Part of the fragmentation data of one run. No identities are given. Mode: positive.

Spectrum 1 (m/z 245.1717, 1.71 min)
-----
Ion at 86.0665, int. 100
Ion at 124.0561, int. 21
Ion at 156.9650, int. 17
Ion at 172.0493, int. 18
Ion at 172.9508, int. 17
Ion at 212.0210, int. 14
Ion at 214.0684, int. 43
Ion at 221.0805, int. 16
Ion at 229.0935, int. 17
Ion at 245.1728, int. 89
-----

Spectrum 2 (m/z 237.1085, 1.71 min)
-----
Ion at 120.0540, int. 39
Ion at 152.0484, int. 27
Ion at 161.0350, int. 19
Ion at 166.0650, int. 100
Ion at 170.9359, int. 16
Ion at 191.0997, int. 14
Ion at 192.1016, int. 19
Ion at 193.0279, int. 17
Ion at 218.0578, int. 15
Ion at 237.1054, int. 30
-----

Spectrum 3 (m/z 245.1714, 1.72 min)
-----
Ion at 84.0498, int. 11
Ion at 86.0657, int. 100
Ion at 87.0710, int. 4
Ion at 124.0627, int. 5
Ion at 130.0841, int. 4
Ion at 132.0780, int. 11
Ion at 178.0179, int. 4
Ion at 214.0718, int. 5
Ion at 229.0940, int. 9
Ion at 245.1714, int. 47
-----

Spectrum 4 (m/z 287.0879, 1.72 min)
-----
Ion at 157.0403, int. 7
Ion at 165.0333, int. 6
Ion at 177.0491, int. 6
Ion at 196.9022, int. 5
Ion at 258.0082, int. 5
Ion at 269.0920, int. 5
Ion at 270.0583, int. 6
Ion at 272.0792, int. 6
Ion at 285.1086, int. 5
Ion at 287.0887, int. 100
-----

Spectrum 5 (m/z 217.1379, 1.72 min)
-----
Ion at 84.0502, int. 13
Ion at 86.0667, int. 100
Ion at 126.0660, int. 11
Ion at 144.0589, int. 23
Ion at 155.0189, int. 12
Ion at 164.0239, int. 24
Ion at 170.0984, int. 20
Ion at 171.0978, int. 9
Ion at 198.0974, int. 25
Ion at 217.1353, int. 28
-----

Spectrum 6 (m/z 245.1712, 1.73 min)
-----
Ion at 84.0507, int. 4
Ion at 86.0660, int. 100
Ion at 87.0692, int. 6
Ion at 108.0166, int. 3
Ion at 129.0755, int. 4
Ion at 132.0773, int. 4
Ion at 199.1633, int. 10
Ion at 214.0716, int. 4
Ion at 245.1713, int. 53
-----

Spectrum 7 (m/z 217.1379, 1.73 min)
-----
Ion at 86.0652, int. 100
Ion at 100.0453, int. 7
Ion at 126.0674, int. 8
Ion at 130.0383, int. 7
Ion at 144.0568, int. 5
Ion at 155.0176, int. 7
Ion at 164.0246, int. 22
Ion at 170.0983, int. 19
Ion at 176.0262, int. 11
Ion at 217.1348, int. 19
-----

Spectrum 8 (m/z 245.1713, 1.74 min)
-----
Ion at 86.0659, int. 100
Ion at 129.0768, int. 5
Ion at 132.0766, int. 4
Ion at 199.1595, int. 3
Ion at 214.0695, int. 3
Ion at 229.0918, int. 4
Ion at 245.1715, int. 55
-----

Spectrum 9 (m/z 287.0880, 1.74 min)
-----
Ion at 86.0658, int. 8
Ion at 165.1069, int. 6
Ion at 199.0088, int. 6
Ion at 215.0709, int. 6
Ion at 217.0192, int. 9
Ion at 244.1198, int. 7
Ion at 262.9206, int. 7
Ion at 266.0325, int. 7
Ion at 272.0774, int. 18
Ion at 287.0880, int. 100
-----

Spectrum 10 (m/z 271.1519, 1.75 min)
-----
Ion at 86.0649, int. 3
Ion at 100.0480, int. 3
Ion at 101.0312, int. 2
Ion at 114.0428, int. 4
Ion at 154.0598, int. 3
Ion at 171.0909, int. 2
Ion at 228.1237, int. 2
Ion at 231.0468, int. 3
Ion at 263.1283, int. 3
Ion at 271.1530, int. 100
-----

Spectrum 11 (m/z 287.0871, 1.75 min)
-----
Ion at 122.0315, int. 13
Ion at 127.0135, int. 14
Ion at 128.0839, int. 11
Ion at 152.0497, int. 18
Ion at 165.0350, int. 12
Ion at 212.1190, int. 14
Ion at 224.1736, int. 11
Ion at 235.0310, int. 15
Ion at 271.0757, int. 10
Ion at 287.0897, int. 100
-----

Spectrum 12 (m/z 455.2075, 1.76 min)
-----
Ion at 116.0446, int. 21
Ion at 156.0571, int. 16
Ion at 195.0592, int. 87
Ion at 223.0546, int. 100
Ion at 322.1328, int. 75
Ion at 418.1796, int. 14
Ion at 437.1985, int. 26
Ion at 438.2051, int. 16
Ion at 453.1795, int. 16
Ion at 455.2098, int. 15
-----

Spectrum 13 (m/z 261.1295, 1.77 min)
-----
Ion at 83.0185, int. 24
Ion at 100.0472, int. 100
Ion at 101.0315, int. 25
Ion at 111.0207, int. 12
Ion at 118.0601, int. 75
Ion at 126.0307, int. 13
Ion at 188.0518, int. 18
Ion at 189.0200, int. 12
Ion at 245.0821, int. 12
Ion at 261.1286, int. 38
-----

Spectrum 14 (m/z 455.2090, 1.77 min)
-----
Ion at 116.0432, int. 34
Ion at 136.0507, int. 15
Ion at 195.0570, int. 87
Ion at 223.0543, int. 100
Ion at 294.1350, int. 17
Ion at 322.1292, int. 63
Ion at 323.1370, int. 18
Ion at 437.1889, int. 40
Ion at 452.1856, int. 15
Ion at 455.2076, int. 24
-----

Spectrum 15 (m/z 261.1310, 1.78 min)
-----
Ion at 82.0343, int. 5
Ion at 84.0502, int. 5
Ion at 100.0466, int. 100
Ion at 101.0306, int. 24
Ion at 118.0604, int. 32
Ion at 126.0303, int. 6
Ion at 170.0404, int. 7
Ion at 188.0544, int. 10
Ion at 245.0754, int. 5
Ion at 261.1288, int. 41
-----

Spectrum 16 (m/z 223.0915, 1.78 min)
-----
Ion at 123.0291, int. 13
Ion at 139.0163, int. 15
Ion at 150.0489, int. 5
Ion at 178.0957, int. 6
Ion at 179.9860, int. 5
Ion at 180.0829, int. 9
Ion at 182.0661, int. 6
Ion at 199.1077, int. 5
Ion at 205.0682, int. 7
Ion at 223.0926, int. 100
-----

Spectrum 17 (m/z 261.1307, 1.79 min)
-----
Ion at 86.0650, int. 7
Ion at 100.0472, int. 100
Ion at 101.0327, int. 13
Ion at 101.0508, int. 8
Ion at 104.0256, int. 7
Ion at 118.0598, int. 50
Ion at 120.0582, int. 5
Ion at 188.0522, int. 8
Ion at 245.0721, int. 8
Ion at 261.1313, int. 40
-----

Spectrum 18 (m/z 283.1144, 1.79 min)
-----
Ion at 128.0439, int. 16
Ion at 136.0509, int. 22
Ion at 140.0450, int. 31
Ion at 140.9061, int. 20
Ion at 205.0348, int. 20
Ion at 238.0550, int. 15
Ion at 267.1208, int. 15
Ion at 269.0600, int. 15
Ion at 270.0724, int. 15
Ion at 283.1128, int. 100
-----

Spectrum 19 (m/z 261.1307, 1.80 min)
-----
Ion at 83.0197, int. 4
Ion at 84.0505, int. 4
Ion at 86.0647, int. 8
Ion at 100.0475, int. 100
Ion at 101.0322, int. 15
Ion at 118.0609, int. 62
Ion at 148.9671, int. 4
Ion at 188.0535, int. 8
Ion at 245.0740, int. 5
Ion at 261.1288, int. 34
-----

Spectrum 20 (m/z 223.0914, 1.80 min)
-----
Ion at 88.0127, int. 5
Ion at 123.0304, int. 15
Ion at 124.9355, int. 7
Ion at 129.0567, int. 5
Ion at 147.0888, int. 6
Ion at 161.0981, int. 6
Ion at 167.1122, int. 6
Ion at 171.0107, int. 8
Ion at 180.0818, int. 10
Ion at 223.0909, int. 100
-----

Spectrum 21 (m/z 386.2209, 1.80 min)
-----
Ion at 110.0410, int. 3
Ion at 130.0600, int. 5
Ion at 156.0537, int. 4
Ion at 201.0786, int. 3
Ion at 245.0792, int. 4
Ion at 308.1455, int. 3
Ion at 340.2118, int. 10
Ion at 384.0970, int. 3
Ion at 384.1381, int. 6
Ion at 386.2197, int. 100
-----

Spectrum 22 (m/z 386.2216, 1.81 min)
-----
Ion at 84.0534, int. 2
Ion at 110.0457, int. 8
Ion at 156.0553, int. 7
Ion at 187.1248, int. 3
Ion at 216.1426, int. 2
Ion at 340.2107, int. 9
Ion at 384.1133, int. 3
Ion at 384.1741, int. 4
Ion at 384.2072, int. 4
Ion at 386.2213, int. 100
-----

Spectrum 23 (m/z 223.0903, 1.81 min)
-----
Ion at 89.9729, int. 9
Ion at 163.1004, int. 10
Ion at 165.0207, int. 12
Ion at 166.0266, int. 10
Ion at 174.9362, int. 10
Ion at 180.0796, int. 19
Ion at 188.0257, int. 9
Ion at 195.0967, int. 10
Ion at 215.1119, int. 16
Ion at 223.0902, int. 100
-----

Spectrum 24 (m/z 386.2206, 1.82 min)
-----
Ion at 110.0443, int. 4
Ion at 112.0108, int. 2
Ion at 156.0562, int. 6
Ion at 241.0738, int. 3
Ion at 340.2110, int. 6
Ion at 341.2165, int. 3
Ion at 384.1096, int. 2
Ion at 384.1800, int. 3
Ion at 384.2183, int. 3
Ion at 386.2230, int. 100
-----

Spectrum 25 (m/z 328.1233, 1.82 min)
-----
Ion at 84.0505, int. 17
Ion at 122.0348, int. 9
Ion at 134.0356, int. 9
Ion at 136.0537, int. 10
Ion at 140.0272, int. 9
Ion at 198.0739, int. 9
Ion at 218.1335, int. 7
Ion at 326.1108, int. 9
Ion at 326.1647, int. 25
Ion at 328.1217, int. 100
-----

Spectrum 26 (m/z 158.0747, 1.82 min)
-----
Ion at 115.0893, int. 4
Ion at 116.0316, int. 4
Ion at 116.9508, int. 8
Ion at 117.9166, int. 5
Ion at 124.9818, int. 8
Ion at 129.9207, int. 4
Ion at 142.0389, int. 5
Ion at 143.0501, int. 24
Ion at 144.0531, int. 4
Ion at 158.0748, int. 100
-----

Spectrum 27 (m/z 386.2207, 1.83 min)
-----
Ion at 110.0445, int. 8
Ion at 156.0530, int. 6
Ion at 217.1051, int. 4
Ion at 233.1329, int. 5
Ion at 300.1832, int. 4
Ion at 340.2123, int. 12
Ion at 341.2290, int. 3
Ion at 384.1089, int. 3
Ion at 384.2145, int. 6
Ion at 386.2228, int. 100
-----

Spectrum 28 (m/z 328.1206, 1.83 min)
-----
Ion at 120.0572, int. 6
Ion at 136.0509, int. 5
Ion at 140.0291, int. 6
Ion at 142.0469, int. 11
Ion at 166.0677, int. 5
Ion at 190.1008, int. 8
Ion at 253.0894, int. 6
Ion at 266.0930, int. 6
Ion at 326.1667, int. 24
Ion at 328.1238, int. 100
-----

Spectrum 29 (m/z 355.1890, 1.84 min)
-----
Ion at 85.0524, int. 4
Ion at 86.0664, int. 5
Ion at 129.0760, int. 6
Ion at 130.0576, int. 5
Ion at 194.0747, int. 5
Ion at 197.0744, int. 5
Ion at 229.1371, int. 7
Ion at 336.1738, int. 5
Ion at 353.1934, int. 7
Ion at 355.1897, int. 100
-----

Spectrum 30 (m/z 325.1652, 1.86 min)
-----
Ion at 101.0301, int. 4
Ion at 189.0856, int. 5
Ion at 196.0934, int. 4
Ion at 207.0963, int. 40
Ion at 208.0999, int. 7
Ion at 209.0794, int. 3
Ion at 225.1103, int. 3
Ion at 280.1483, int. 4
Ion at 323.1422, int. 3
Ion at 325.1650, int. 100
-----

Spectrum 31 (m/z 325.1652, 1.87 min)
-----
Ion at 101.0308, int. 2
Ion at 152.0430, int. 2
Ion at 189.0840, int. 7
Ion at 207.0956, int. 29
Ion at 208.0991, int. 4
Ion at 225.1086, int. 2
Ion at 280.1544, int. 2
Ion at 306.1707, int. 2
Ion at 323.1541, int. 3
Ion at 325.1653, int. 100
-----

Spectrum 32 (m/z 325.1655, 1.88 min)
-----
Ion at 86.0662, int. 2
Ion at 101.0322, int. 1
Ion at 189.0818, int. 4
Ion at 207.0947, int. 27
Ion at 208.0986, int. 4
Ion at 217.1061, int. 1
Ion at 225.1070, int. 3
Ion at 261.1505, int. 1
Ion at 323.1293, int. 1
Ion at 325.1659, int. 100
-----

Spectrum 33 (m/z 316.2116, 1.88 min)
-----
Ion at 86.0655, int. 20
Ion at 129.0793, int. 16
Ion at 171.1284, int. 76
Ion at 172.1329, int. 14
Ion at 173.1091, int. 52
Ion at 198.0716, int. 14
Ion at 199.1261, int. 100
Ion at 200.1279, int. 32
Ion at 231.0563, int. 15
Ion at 242.1007, int. 20
-----

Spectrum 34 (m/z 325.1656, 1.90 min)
-----
Ion at 101.0320, int. 3
Ion at 116.0446, int. 1
Ion at 136.0513, int. 1
Ion at 184.0231, int. 3
Ion at 189.0847, int. 4
Ion at 207.0946, int. 31
Ion at 208.0977, int. 3
Ion at 225.1077, int. 3
Ion at 305.1385, int. 1
Ion at 325.1660, int. 100
-----

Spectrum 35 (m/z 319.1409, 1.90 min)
-----
Ion at 159.0895, int. 11
Ion at 173.1087, int. 23
Ion at 201.1030, int. 16
Ion at 231.0607, int. 17
Ion at 259.0986, int. 10
Ion at 277.1158, int. 51
Ion at 278.1200, int. 18
Ion at 284.1059, int. 17
Ion at 302.1141, int. 22
Ion at 319.1414, int. 100
-----

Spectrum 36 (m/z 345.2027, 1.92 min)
-----
Ion at 86.0668, int. 17
Ion at 87.0246, int. 10
Ion at 129.0773, int. 16
Ion at 132.0764, int. 22
Ion at 169.0764, int. 20
Ion at 181.0784, int. 17
Ion at 186.1042, int. 52
Ion at 203.0600, int. 11
Ion at 214.1015, int. 57
Ion at 343.1797, int. 100
-----

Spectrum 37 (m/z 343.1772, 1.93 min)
-----
Ion at 86.0671, int. 5
Ion at 129.0832, int. 4
Ion at 173.0769, int. 3
Ion at 186.1014, int. 11
Ion at 214.1019, int. 11
Ion at 215.1196, int. 5
Ion at 298.1163, int. 3
Ion at 341.1158, int. 3
Ion at 341.1584, int. 4
Ion at 343.1762, int. 100
-----

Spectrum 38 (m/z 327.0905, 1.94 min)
-----
Ion at 86.0665, int. 9
Ion at 116.0448, int. 31
Ion at 166.0113, int. 7
Ion at 184.0238, int. 49
Ion at 185.1455, int. 10
Ion at 187.0892, int. 8
Ion at 213.1412, int. 14
Ion at 325.1189, int. 11
Ion at 325.1702, int. 20
Ion at 327.0925, int. 100
-----

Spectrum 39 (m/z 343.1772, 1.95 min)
-----
Ion at 86.0656, int. 7
Ion at 215.1203, int. 6
Ion at 216.0612, int. 4
Ion at 227.0649, int. 6
Ion at 237.0370, int. 4
Ion at 255.0485, int. 6
Ion at 283.0479, int. 10
Ion at 341.1165, int. 5
Ion at 341.1710, int. 5
Ion at 343.1768, int. 100
-----

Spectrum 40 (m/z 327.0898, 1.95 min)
-----
Ion at 84.0515, int. 10
Ion at 86.0666, int. 17
Ion at 116.0433, int. 22
Ion at 126.0298, int. 8
Ion at 132.0255, int. 8
Ion at 184.0228, int. 47
Ion at 185.0248, int. 10
Ion at 213.1429, int. 9
Ion at 325.1673, int. 16
Ion at 327.0926, int. 100
-----

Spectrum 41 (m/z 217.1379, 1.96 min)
-----
Ion at 86.0650, int. 7
Ion at 114.9790, int. 4
Ion at 118.0593, int. 11
Ion at 130.9787, int. 5
Ion at 131.0352, int. 4
Ion at 137.0110, int. 4
Ion at 159.0154, int. 5
Ion at 171.1295, int. 10
Ion at 201.0602, int. 4
Ion at 217.1377, int. 100
-----

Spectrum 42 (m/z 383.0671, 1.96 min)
-----
Ion at 116.0418, int. 14
Ion at 185.1444, int. 13
Ion at 223.1374, int. 14
Ion at 237.1208, int. 13
Ion at 251.1370, int. 16
Ion at 346.2152, int. 13
Ion at 348.0941, int. 15
Ion at 373.1512, int. 16
Ion at 381.1727, int. 15
Ion at 383.0661, int. 100
-----

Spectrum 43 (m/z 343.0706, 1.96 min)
-----
Ion at 136.9992, int. 72
Ion at 147.0213, int. 21
Ion at 210.0478, int. 20
Ion at 211.0576, int. 21
Ion at 255.0518, int. 20
Ion at 283.0477, int. 100
Ion at 298.1100, int. 20
Ion at 325.0617, int. 65
Ion at 341.1741, int. 21
Ion at 341.2060, int. 22
-----

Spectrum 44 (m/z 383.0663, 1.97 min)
-----
Ion at 95.0295, int. 11
Ion at 110.0399, int. 10
Ion at 184.0219, int. 8
Ion at 201.1041, int. 19
Ion at 211.0797, int. 9
Ion at 223.1398, int. 10
Ion at 251.1380, int. 8
Ion at 381.1524, int. 8
Ion at 381.2001, int. 11
Ion at 383.0652, int. 100
-----

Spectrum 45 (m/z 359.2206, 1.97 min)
-----
Ion at 132.0775, int. 52
Ion at 136.9993, int. 65
Ion at 163.0186, int. 88
Ion at 201.1050, int. 36
Ion at 237.0406, int. 40
Ion at 255.0481, int. 69
Ion at 265.0374, int. 40
Ion at 283.0483, int. 100
Ion at 325.0587, int. 59
Ion at 341.2102, int. 48
-----

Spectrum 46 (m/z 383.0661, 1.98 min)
-----
Ion at 173.1112, int. 26
Ion at 174.1076, int. 8
Ion at 201.1052, int. 15
Ion at 215.1216, int. 8
Ion at 223.1333, int. 10
Ion at 251.1385, int. 11
Ion at 324.1209, int. 8
Ion at 381.1698, int. 10
Ion at 381.2204, int. 7
Ion at 383.0659, int. 100
-----

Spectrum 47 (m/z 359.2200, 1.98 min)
-----
Ion at 118.0608, int. 44
Ion at 136.9995, int. 55
Ion at 163.0180, int. 54
Ion at 197.1098, int. 40
Ion at 233.0281, int. 43
Ion at 255.0505, int. 47
Ion at 265.0341, int. 47
Ion at 283.0467, int. 100
Ion at 325.0606, int. 50
Ion at 341.2100, int. 89
-----

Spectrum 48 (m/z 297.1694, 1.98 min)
-----
Ion at 84.0139, int. 6
Ion at 84.0510, int. 6
Ion at 86.0657, int. 29
Ion at 120.0556, int. 8
Ion at 136.0518, int. 6
Ion at 195.0936, int. 12
Ion at 197.1078, int. 10
Ion at 251.0555, int. 6
Ion at 295.1523, int. 45
Ion at 297.1683, int. 100
-----

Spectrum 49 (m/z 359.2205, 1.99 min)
-----
Ion at 118.0602, int. 71
Ion at 136.9988, int. 43
Ion at 163.0171, int. 58
Ion at 197.1069, int. 35
Ion at 242.1360, int. 48
Ion at 283.0477, int. 73
Ion at 325.0674, int. 40
Ion at 341.2081, int. 100
Ion at 342.1971, int. 45
Ion at 359.2187, int. 70
-----

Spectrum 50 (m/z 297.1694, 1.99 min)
-----
Ion at 86.0669, int. 44
Ion at 87.0688, int. 10
Ion at 152.0590, int. 11
Ion at 165.0334, int. 7
Ion at 182.0633, int. 11
Ion at 195.0947, int. 8
Ion at 197.1122, int. 12
Ion at 198.1119, int. 6
Ion at 295.1587, int. 31
Ion at 297.1678, int. 100
-----

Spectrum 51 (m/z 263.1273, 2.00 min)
-----
Ion at 116.0456, int. 82
Ion at 117.0484, int. 19
Ion at 120.0535, int. 100
Ion at 135.0671, int. 17
Ion at 157.0569, int. 10
Ion at 175.0653, int. 11
Ion at 187.0156, int. 12
Ion at 221.0757, int. 11
Ion at 239.0956, int. 9
Ion at 263.1262, int. 74
-----

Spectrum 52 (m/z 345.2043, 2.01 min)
-----
Ion at 86.0656, int. 32
Ion at 141.0787, int. 25
Ion at 169.0779, int. 20
Ion at 186.1042, int. 100
Ion at 200.1217, int. 82
Ion at 201.1265, int. 18
Ion at 214.1016, int. 72
Ion at 215.1070, int. 21
Ion at 228.1197, int. 76
Ion at 345.2010, int. 31
-----

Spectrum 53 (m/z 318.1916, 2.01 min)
-----
Ion at 86.0652, int. 37
Ion at 102.0667, int. 10
Ion at 141.0775, int. 10
Ion at 159.0913, int. 100
Ion at 173.1087, int. 50
Ion at 187.0878, int. 31
Ion at 188.0956, int. 11
Ion at 201.1059, int. 42
Ion at 316.2035, int. 28
Ion at 318.1928, int. 19
-----

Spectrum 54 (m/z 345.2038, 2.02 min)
-----
Ion at 86.0647, int. 35
Ion at 141.0773, int. 30
Ion at 169.0759, int. 15
Ion at 186.1045, int. 96
Ion at 200.1211, int. 100
Ion at 201.1264, int. 24
Ion at 214.1017, int. 73
Ion at 228.1196, int. 87
Ion at 231.1543, int. 22
Ion at 328.1768, int. 20
-----

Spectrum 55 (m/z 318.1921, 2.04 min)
-----
Ion at 86.0652, int. 28
Ion at 116.0438, int. 14
Ion at 118.0587, int. 14
Ion at 159.0914, int. 86
Ion at 173.1089, int. 99
Ion at 174.1127, int. 14
Ion at 187.0865, int. 41
Ion at 201.1059, int. 100
Ion at 316.1955, int. 12
Ion at 318.1896, int. 15
-----

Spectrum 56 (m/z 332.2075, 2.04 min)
-----
Ion at 84.0120, int. 12
Ion at 84.0508, int. 15
Ion at 128.0803, int. 15
Ion at 136.0516, int. 17
Ion at 173.1086, int. 100
Ion at 201.1025, int. 51
Ion at 202.1082, int. 12
Ion at 330.1292, int. 14
Ion at 330.1924, int. 14
Ion at 332.2054, int. 15
-----

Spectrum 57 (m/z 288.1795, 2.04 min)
-----
Ion at 86.0643, int. 20
Ion at 114.0292, int. 13
Ion at 129.0774, int. 100
Ion at 130.0624, int. 14
Ion at 132.0771, int. 29
Ion at 143.0955, int. 48
Ion at 144.0995, int. 14
Ion at 157.0736, int. 38
Ion at 171.0926, int. 36
Ion at 269.1150, int. 11
-----

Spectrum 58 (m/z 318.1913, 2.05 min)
-----
Ion at 86.0662, int. 26
Ion at 118.0593, int. 12
Ion at 120.0555, int. 9
Ion at 129.0763, int. 11
Ion at 159.0925, int. 28
Ion at 173.1087, int. 100
Ion at 187.0899, int. 28
Ion at 201.1057, int. 93
Ion at 202.1136, int. 9
Ion at 316.1461, int. 13
-----

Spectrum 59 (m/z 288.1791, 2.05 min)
-----
Ion at 84.0504, int. 16
Ion at 86.0653, int. 25
Ion at 129.0780, int. 100
Ion at 130.0794, int. 15
Ion at 132.0769, int. 40
Ion at 143.0957, int. 29
Ion at 157.0734, int. 45
Ion at 158.0784, int. 24
Ion at 171.0930, int. 30
Ion at 175.9836, int. 11
-----

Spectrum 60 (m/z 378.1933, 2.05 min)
-----
Ion at 116.0432, int. 23
Ion at 120.0543, int. 17
Ion at 136.0520, int. 62
Ion at 166.0655, int. 12
Ion at 215.1204, int. 70
Ion at 216.1242, int. 25
Ion at 228.1176, int. 14
Ion at 376.1735, int. 22
Ion at 376.2154, int. 15
Ion at 378.1915, int. 100
-----

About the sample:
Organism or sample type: Homo sapiens
Instrument: maXis
Study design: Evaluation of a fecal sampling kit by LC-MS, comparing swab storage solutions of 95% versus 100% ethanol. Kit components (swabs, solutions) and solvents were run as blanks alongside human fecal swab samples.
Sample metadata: material: feces on swab; treatment: storage in 95% ethanol
Project: 20200205 FecalKit LCMS Evaluation
